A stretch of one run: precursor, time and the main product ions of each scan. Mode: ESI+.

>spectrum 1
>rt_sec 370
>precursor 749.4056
     mass rel. int.
   87.036        24
  117.087        23
  175.135        42
  244.166        19
  291.220        18
  337.098        23
  389.299        18
  397.383        18
  629.455        22
  648.477        19
  649.467        18
  721.501        20
  745.354        21
  745.539        46
  746.550        45
  747.501        38
  747.576        25
  749.408      1000

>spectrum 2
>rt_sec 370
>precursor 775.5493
     mass rel. int.
  115.070       549
  117.086       774
  175.133       421
  186.122       932
  215.144      1000
  244.166       688
  273.185       902
  291.213       470
  302.206       505
  337.100       340
  389.253       552
  445.280       326
  447.290       978
  505.336       527
  621.423       481
  691.497       554
  692.504       519
  737.494       478

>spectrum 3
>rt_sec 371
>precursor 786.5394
     mass rel. int.
  117.086        30
  157.101        21
  175.129        18
  215.141        18
  244.166        22
  365.135        52
  365.169        18
  447.276        24
  588.535        21
  691.500        40
  692.498        26
  783.543        35
  783.596        45
  783.880        33
  784.067        49
  784.205        26
  784.580        48
  786.537      1000

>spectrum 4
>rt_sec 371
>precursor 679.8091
     mass rel. int.
  108.080       108
  117.086       137
  175.130       164
  247.828       170
  273.187       229
  302.206       114
  337.107       348
  338.108       142
  365.135      1000
  366.139       121
  380.250       135
  409.271       147
  409.770       193
  438.282       238
  467.313       219
  496.325       150
  603.445       437
  677.497       161

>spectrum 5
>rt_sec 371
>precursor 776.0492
     mass rel. int.
   99.075       252
  115.071       313
  117.086       608
  157.099       256
  157.120       272
  175.131       432
  185.115       294
  186.123      1000
  215.143       687
  233.173       437
  244.166       616
  273.187       680
  302.210       604
  447.297       299
  505.338       400
  563.376       289
  679.463       270
  737.504       253

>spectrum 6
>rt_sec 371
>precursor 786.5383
     mass rel. int.
   81.025        17
  117.086        17
  175.133        28
  186.121        23
  233.176        16
  244.164        21
  331.219        22
  365.134        39
  588.541        15
  691.497        33
  783.546        43
  783.592        45
  783.875        27
  784.062        46
  784.205        29
  784.535        43
  784.562        42
  786.540      1000

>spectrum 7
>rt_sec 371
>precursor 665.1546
     mass rel. int.
   87.039       147
   99.075       148
  101.092       156
  108.081       435
  115.071       309
  117.087      1000
  137.103       264
  157.121       267
  159.140       111
  166.126       225
  175.130       894
  176.136       114
  204.150       198
  233.172       526
  291.216       172
  661.351       139
  663.369       118
  663.454       141

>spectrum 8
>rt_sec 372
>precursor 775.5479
     mass rel. int.
   99.075       295
  101.090       277
  117.086       514
  157.099       279
  175.131       370
  186.122      1000
  215.142       933
  233.174       380
  244.164       665
  273.186       724
  302.207       626
  331.226       294
  389.253       419
  447.295       335
  505.338       387
  563.379       284
  621.418       312
  772.018       368

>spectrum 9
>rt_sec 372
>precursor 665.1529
     mass rel. int.
   79.057       172
   87.039       206
   99.075       235
  101.091       145
  108.082       648
  115.069       137
  117.087      1000
  137.104       326
  157.120       274
  166.124       303
  175.130       993
  195.148       159
  204.148       158
  233.173       560
  234.176       118
  291.217       168
  349.260       131
  663.509       180

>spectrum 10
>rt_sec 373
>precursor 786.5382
     mass rel. int.
  115.072        20
  117.087        15
  157.098        14
  159.136        15
  175.127        20
  186.121        14
  273.187        16
  331.227        15
  365.136        17
  389.248        13
  691.501        14
  783.544        31
  783.589        28
  783.873        24
  784.062        50
  784.211        14
  784.566        56
  786.539      1000

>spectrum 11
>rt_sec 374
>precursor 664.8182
     mass rel. int.
   87.038       115
   99.074       288
  101.091       169
  108.080       650
  115.072       243
  117.087       938
  137.103       532
  157.119       233
  166.125       279
  175.130      1000
  195.146       202
  204.151       247
  233.173       540
  234.178       132
  291.214       167
  367.272       142
  425.311       159
  661.491       127

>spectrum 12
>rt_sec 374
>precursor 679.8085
     mass rel. int.
   99.073       227
  117.087       262
  175.131       331
  186.123       241
  247.829       283
  267.174       315
  286.857       291
  337.106       257
  338.105       177
  365.134      1000
  366.138       232
  380.247       285
  409.266       314
  447.289       177
  467.305       235
  554.371       319
  603.439       206
  677.500       204

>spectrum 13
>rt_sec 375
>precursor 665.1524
     mass rel. int.
   87.039       139
  108.081       328
  115.070       233
  117.087      1000
  137.103       193
  157.120       161
  166.125       230
  175.130       792
  195.149       132
  233.174       401
  234.180        98
  291.216       133
  349.259        99
  495.271       168
  551.331       131
  607.388       218
  663.457       237
  663.517       240

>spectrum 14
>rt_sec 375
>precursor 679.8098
     mass rel. int.
  117.087       227
  157.100       135
  186.121       236
  244.166       193
  267.174       192
  273.191       146
  306.204       135
  337.104       393
  338.108       138
  365.138      1000
  366.136       175
  409.263       265
  409.772       179
  438.286       203
  447.295       201
  467.309       183
  467.815       147
  563.372       150

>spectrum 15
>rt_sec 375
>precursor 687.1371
     mass rel. int.
   99.077        40
  108.082        59
  115.068        44
  117.086       170
  137.101        86
  157.118        60
  166.124        35
  175.130       140
  186.122        40
  204.149        36
  233.172       124
  291.213        57
  603.447        47
  684.548        35
  685.436       102
  685.488        43
  685.516        47
  687.137      1000

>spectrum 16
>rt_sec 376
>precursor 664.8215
     mass rel. int.
   87.037       156
   99.075       257
  101.091       205
  108.081       519
  115.070       266
  117.087      1000
  137.103       290
  157.119       298
  166.126       355
  175.130       967
  195.144       162
  233.174       661
  291.217       171
  495.263       346
  496.272       173
  551.332       441
  607.390       504
  608.391       167

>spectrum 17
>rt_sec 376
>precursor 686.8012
     mass rel. int.
   87.039       105
   99.075        73
  108.081       146
  115.071        60
  117.087       353
  137.101       126
  157.119        61
  166.124        99
  175.130       248
  186.122        54
  233.172       134
  291.216        66
  349.260        65
  389.276        56
  603.443        77
  683.540        82
  684.476        61
  686.802      1000

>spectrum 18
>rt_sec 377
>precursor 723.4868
     mass rel. int.
  383.145        64
  439.199        90
  495.266       194
  496.273       114
  551.328       279
  552.334       130
  607.393       422
  608.396       285
  663.454      1000
  664.458       445
  665.455       108
  685.433       208
  721.483        85

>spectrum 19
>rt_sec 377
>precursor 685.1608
     mass rel. int.
   87.041       217
   99.076       275
  108.081       719
  115.071       284
  117.086       585
  137.101       307
  166.126       278
  175.131      1000
  186.123       232
  204.151       220
  233.175       473
  291.220       264
  325.214       243
  349.247       217
  438.289       238
  603.443       336
  681.525       235
  683.534       232

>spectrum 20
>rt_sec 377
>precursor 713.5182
     mass rel. int.
  509.417         8
  567.456        22
  568.463        10
  710.571         6
  711.506        12
  711.574         5
  713.518      1000

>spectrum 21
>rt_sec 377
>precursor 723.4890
     mass rel. int.
  439.204       103
  495.266       220
  496.270        94
  551.327       241
  552.329        95
  607.393       460
  608.395       196
  663.455      1000
  664.459       508
  665.458       141
  685.438       204

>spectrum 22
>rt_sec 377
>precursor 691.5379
     mass rel. int.
  108.082       414
  117.087       774
  137.101       447
  166.124       298
  175.132       285
  187.093       499
  197.225       491
  224.167       293
  233.172       792
  244.166       308
  255.269       829
  313.310      1000
  505.337       290
  563.376       355
  679.457       300
  687.464       387
  687.803       978
  688.135       692

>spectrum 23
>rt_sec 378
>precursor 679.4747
     mass rel. int.
   99.075       334
  117.087       248
  175.130       252
  233.174       257
  247.831       216
  267.177       261
  273.186       241
  306.210       271
  337.110       382
  365.136      1000
  366.136       210
  409.263       244
  438.288       360
  438.787       310
  447.294       404
  467.312       272
  505.334       210
  663.452       225

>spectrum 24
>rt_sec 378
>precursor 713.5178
     mass rel. int.
  117.088         6
  175.131         6
  567.461        22
  568.461        11
  710.558         5
  711.559        10
  713.518      1000

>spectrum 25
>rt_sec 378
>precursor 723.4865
     mass rel. int.
  439.202        44
  495.266       175
  496.272        60
  551.331       217
  552.331       100
  607.391       422
  608.396       151
  663.454      1000
  664.458       538
  665.462       116
  685.436       159
  686.441        41

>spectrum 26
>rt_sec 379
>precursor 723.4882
     mass rel. int.
  439.204        87
  495.266       176
  551.329       356
  552.331       125
  607.393       409
  608.391       201
  663.454      1000
  664.457       563
  665.461       125
  685.436       177
  686.439        52

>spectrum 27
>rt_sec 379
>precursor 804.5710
     mass rel. int.
  101.089       329
  115.070       563
  117.086       611
  157.120       497
  159.136       326
  175.131       579
  186.121       418
  215.144       630
  233.174       448
  244.166      1000
  273.189       697
  389.250       356
  447.298       487
  505.338       621
  563.376       347
  621.414       359
  621.441       359
  737.502       354

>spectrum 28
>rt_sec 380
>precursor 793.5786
     mass rel. int.
   99.075       171
  108.081       343
  115.072       388
  117.087       726
  137.105       293
  145.116       147
  157.119       305
  166.124       265
  175.130      1000
  195.147       145
  204.153       599
  233.174       700
  262.195       510
  291.218       245
  320.239       157
  349.255       187
  367.269       174
  425.313       213

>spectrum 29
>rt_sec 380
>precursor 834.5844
     mass rel. int.
  115.071       277
  117.087       513
  173.075      1000
  175.131       543
  215.143       558
  233.172       543
  244.162       342
  273.185       702
  293.207       316
  302.203       439
  331.222       363
  360.249       248
  389.269       313
  418.287       336
  737.496       493
  804.565       614
  805.069       395
  805.576       251

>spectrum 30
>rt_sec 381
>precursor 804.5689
     mass rel. int.
  101.091       436
  115.071       385
  117.086      1000
  157.121       485
  175.129       726
  186.121       818
  215.145       613
  233.173       525
  244.166       420
  273.186       968
  302.209       506
  389.253       475
  447.295       451
  505.340       510
  563.378       459
  679.464       492
  800.539       352
  801.038       614

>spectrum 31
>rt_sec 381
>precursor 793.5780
     mass rel. int.
   99.076       310
  101.091       365
  108.081       786
  115.071       394
  117.086       899
  137.104       797
  157.119       250
  166.126       618
  175.130      1000
  195.149       271
  204.154       499
  233.173       926
  262.196       729
  291.216       390
  291.718       202
  349.261       271
  367.270       221
  425.313       300

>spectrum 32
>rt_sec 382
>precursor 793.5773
     mass rel. int.
   87.039       146
   99.074       316
  101.090       208
  108.082       308
  115.069       391
  117.085       831
  137.103       463
  157.119       213
  166.124       288
  175.130       977
  195.147       226
  204.152       507
  233.174      1000
  262.196       420
  291.216       561
  349.260       135
  367.269       171
  483.345       139

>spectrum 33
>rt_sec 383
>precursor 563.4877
     mass rel. int.
   85.095       475
  101.091       324
  113.129       366
  117.085       240
  127.145       170
  141.159       112
  174.071       101
  175.130       235
  197.226       201
  231.235       101
  251.180       156
  255.264       559
  256.271       324
  282.281       357
  299.313       123
  313.313      1000
  561.414       464
  563.489       377

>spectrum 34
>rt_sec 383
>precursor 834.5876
     mass rel. int.
  101.090       241
  117.086       241
  175.132       489
  186.123       484
  215.142       499
  233.173       454
  244.165       446
  273.187       634
  291.218       271
  302.208      1000
  331.228       286
  360.245       484
  418.293       236
  447.290       333
  505.340       431
  563.377       336
  621.429       544
  737.512       268

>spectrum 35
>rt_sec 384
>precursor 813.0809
     mass rel. int.
  175.128       502
  186.120       289
  215.145       316
  233.172       327
  244.164       490
  273.193       190
  291.218       304
  331.229       285
  438.279       186
  447.297       274
  505.341       331
  652.589       711
  679.463       357
  737.508       396
  738.510       202
  809.550       240
  811.574       285
  813.089      1000

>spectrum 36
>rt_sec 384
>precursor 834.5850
     mass rel. int.
  117.085       561
  173.074       417
  175.134       388
  186.114       388
  215.142       357
  233.172       669
  244.164       611
  273.187       535
  299.727       287
  302.210      1000
  331.227       577
  360.254       344
  389.258       366
  447.292       280
  505.333       328
  563.378       542
  804.576       385
  805.087       347

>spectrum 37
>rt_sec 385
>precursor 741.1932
     mass rel. int.
  149.041       212
  167.055       189
  225.043       251
  239.096       284
  281.052       204
  299.060      1000
  300.063       339
  301.058       155
  344.975       128
  355.067       386
  359.026       480
  360.033       137
  415.040       190
  429.090       378
  430.090       225
  503.111       552
  504.099       130
  739.566       146

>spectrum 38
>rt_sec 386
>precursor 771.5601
     mass rel. int.
   99.075        10
  117.084        27
  175.123         8
  287.135         9
  355.069        14
  371.101         9
  411.367        10
  445.122        11
  525.354        11
  625.498        20
  663.463         8
  664.452        11
  719.488         9
  767.548        10
  767.616        14
  768.599        18
  769.556        26
  771.558      1000

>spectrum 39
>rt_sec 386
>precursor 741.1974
     mass rel. int.
  221.083       233
  239.093       351
  262.250       208
  281.051       241
  299.059      1000
  355.075       337
  359.028       483
  360.028       221
  361.024       184
  415.035       515
  429.089       270
  503.106       566
  504.104       249
  505.101       188
  544.515       172
  562.524       197
  724.575       264
  739.561       227

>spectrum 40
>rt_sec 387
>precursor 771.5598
     mass rel. int.
  117.088        12
  187.095         7
  215.165         7
  267.165         8
  398.283         7
  435.264         7
  447.295        11
  567.463        10
  585.454         7
  625.508        23
  626.504        11
  627.505        10
  767.604        18
  768.611        19
  769.503         8
  769.595        21
  769.661        14
  771.561      1000

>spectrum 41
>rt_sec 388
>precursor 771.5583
     mass rel. int.
  166.121        14
  175.130        11
  191.108         7
  267.178         7
  302.195        12
  411.364        11
  447.271         7
  459.269         9
  625.501        19
  626.512         7
  663.471         7
  679.474         6
  767.600        14
  768.606        20
  769.553        28
  769.625        27
  769.698        12
  771.557      1000

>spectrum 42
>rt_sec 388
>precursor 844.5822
     mass rel. int.
  117.083        55
  175.130        53
  233.172        63
  244.166        40
  262.200        43
  273.188        54
  390.260        35
  622.417        36
  664.619        35
  679.461        51
  798.512        39
  840.659        44
  841.098        36
  841.163        37
  841.632       129
  842.099        79
  842.598        40
  844.579      1000

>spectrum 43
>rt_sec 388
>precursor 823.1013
     mass rel. int.
  101.089       119
  108.081       272
  115.071       343
  117.086       450
  137.103       343
  159.134       142
  166.123       224
  173.112       218
  175.130      1000
  204.154       427
  224.170       122
  233.172       945
  262.193       574
  291.217       213
  320.235       119
  349.256       122
  425.315       123
  483.351       169

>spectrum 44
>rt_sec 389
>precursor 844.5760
     mass rel. int.
   99.075        44
  117.088        53
  195.143        37
  244.163        69
  302.211        28
  360.257        27
  447.306        36
  563.375        40
  621.415        31
  679.473        26
  737.498        29
  795.554        45
  840.622        40
  841.555        30
  841.640        52
  842.099        71
  842.601        83
  844.578      1000

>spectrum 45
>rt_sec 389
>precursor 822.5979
     mass rel. int.
   99.077       184
  101.092       194
  108.081       350
  115.070       406
  117.086       656
  137.101       387
  157.120       342
  159.135       174
  166.126       202
  175.130       995
  195.146       216
  204.152       356
  233.173      1000
  262.195       481
  291.216       582
  320.238       332
  378.278       168
  407.298       177

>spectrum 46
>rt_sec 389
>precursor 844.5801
     mass rel. int.
  101.093        16
  157.122        25
  186.123        31
  244.168        20
  273.189        47
  389.268        17
  505.340        22
  561.365        17
  563.379        19
  679.439        16
  680.439        16
  795.549        21
  841.592        36
  841.646        31
  842.097        90
  842.255        20
  842.609        88
  844.580      1000

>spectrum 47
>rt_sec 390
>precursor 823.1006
     mass rel. int.
   87.039       138
   99.076       134
  101.092       220
  108.081       273
  115.071       243
  117.087       457
  137.103       292
  157.120       207
  159.135       123
  166.124       173
  175.130       799
  195.147       154
  204.153       348
  233.175      1000
  262.196       329
  291.218       338
  320.240       197
  483.354       132

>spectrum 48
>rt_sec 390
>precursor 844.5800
     mass rel. int.
  101.092        14
  115.066        18
  117.084        23
  157.120        14
  175.130        46
  186.126        22
  235.164        17
  447.294        29
  505.333        26
  563.375        14
  619.423        15
  679.470        17
  795.546        21
  841.107        18
  841.626        31
  842.098        44
  842.601       107
  844.581      1000

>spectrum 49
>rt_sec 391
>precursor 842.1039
     mass rel. int.
  117.086       612
  157.121       333
  175.130       430
  186.123       915
  244.160       576
  262.198       363
  273.188       382
  322.726       363
  389.258       454
  447.290       418
  563.368       333
  563.400       315
  679.462       672
  795.529       515
  834.100       388
  834.571       345
  839.656       497
  842.098      1000

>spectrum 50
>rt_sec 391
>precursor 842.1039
     mass rel. int.
  101.088       336
  117.086       528
  175.132       279
  215.144       751
  233.178       354
  255.155       271
  360.248       332
  389.259       284
  447.295       751
  505.337       511
  506.342       249
  563.378       629
  621.413       642
  679.460       358
  737.504       358
  795.548       341
  839.639       402
  842.101      1000

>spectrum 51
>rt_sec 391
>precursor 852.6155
     mass rel. int.
   87.037       179
  101.090       160
  108.080       160
  115.070       399
  117.087       766
  137.103       239
  157.117       191
  166.126       266
  175.130       689
  204.149       268
  224.169       215
  233.174      1000
  262.194       294
  283.262       191
  291.216       328
  307.260       184
  378.271       170
  483.357       203

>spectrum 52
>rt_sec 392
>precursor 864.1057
     mass rel. int.
  115.070       522
  117.086       671
  157.121       440
  175.131       684
  186.123       447
  215.142       824
  233.173       618
  244.164       964
  273.186      1000
  302.208       705
  331.227       618
  360.248       712
  418.287       469
  505.331       420
  621.418       582
  679.460       469
  795.541       495
  833.589       976

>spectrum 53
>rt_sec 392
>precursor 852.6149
     mass rel. int.
  101.089       744
  108.080       465
  166.122       259
  175.130      1000
  195.146       259
  204.152       448
  233.175       825
  262.197       545
  273.182       236
  291.214       663
  307.268       387
  320.237       320
  320.748       300
  349.258       421
  367.270       246
  407.309       246
  541.395       276
  850.685       367

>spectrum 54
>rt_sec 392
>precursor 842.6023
     mass rel. int.
  117.085       498
  157.100       178
  157.122       263
  186.120       314
  215.143       340
  233.174       397
  302.206       343
  389.260       375
  447.288       330
  503.302       190
  505.342       213
  563.370       416
  621.417       352
  679.460       600
  793.523       203
  839.573       273
  840.648       213
  842.607      1000

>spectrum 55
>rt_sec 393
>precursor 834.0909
     mass rel. int.
  117.087       618
  157.102       375
  175.131       618
  186.122       920
  215.143       766
  233.175       515
  244.166      1000
  273.185       938
  302.208       846
  331.227       489
  389.256       486
  447.296       447
  505.339       463
  563.377       424
  621.419       422
  737.505       421
  830.062       569
  830.562       468

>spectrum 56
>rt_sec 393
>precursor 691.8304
     mass rel. int.
  101.091       261
  108.082      1000
  115.071       306
  117.085       455
  137.104       577
  157.120       290
  166.125       627
  175.131       311
  186.123       356
  195.146       559
  195.801       314
  215.161       186
  233.173       854
  253.186       207
  273.185       242
  337.268       205
  447.288       199
  679.469       245

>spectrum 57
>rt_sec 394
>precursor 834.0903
     mass rel. int.
   99.076       374
  117.086       584
  175.130       603
  186.121       549
  215.143       548
  233.175       380
  244.166       834
  273.186      1000
  302.208       617
  331.228       487
  389.252       387
  447.297       438
  505.335       375
  563.377       410
  621.420       549
  679.458       381
  830.055       406
  830.558       382

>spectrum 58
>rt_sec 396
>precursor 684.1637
     mass rel. int.
   87.038       534
  101.092       273
  108.080       328
  115.071       511
  117.086      1000
  137.103       625
  157.119       226
  166.126       376
  175.131       945
  176.135       250
  195.147       470
  233.172       684
  255.269       297
  291.215       342
  313.309       554
  621.534       394
  622.531       212
  680.548       268

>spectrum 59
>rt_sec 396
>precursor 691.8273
     mass rel. int.
   99.076       261
  108.081       574
  115.069       265
  117.086      1000
  137.104       705
  157.115       360
  166.127       562
  175.130       992
  195.148       362
  204.150       265
  215.148       326
  227.198       267
  233.174       629
  273.191       336
  291.213       310
  447.296       257
  505.336       230
  563.381       214

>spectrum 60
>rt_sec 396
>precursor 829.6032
     mass rel. int.
   99.076        32
  117.084        37
  157.101        53
  157.118        44
  175.130        72
  215.144        96
  233.175        35
  244.165       105
  273.188        40
  331.227        56
  389.251        45
  447.303        73
  505.342        38
  619.403        33
  679.456        47
  827.573        39
  827.608        38
  829.605      1000

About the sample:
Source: Homo sapiens
Acquired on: maXis
Study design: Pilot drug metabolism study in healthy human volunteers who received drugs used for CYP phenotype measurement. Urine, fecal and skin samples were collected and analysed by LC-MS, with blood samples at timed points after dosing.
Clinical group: healthy
Material: skin
Project: DrugMetabolism
Repository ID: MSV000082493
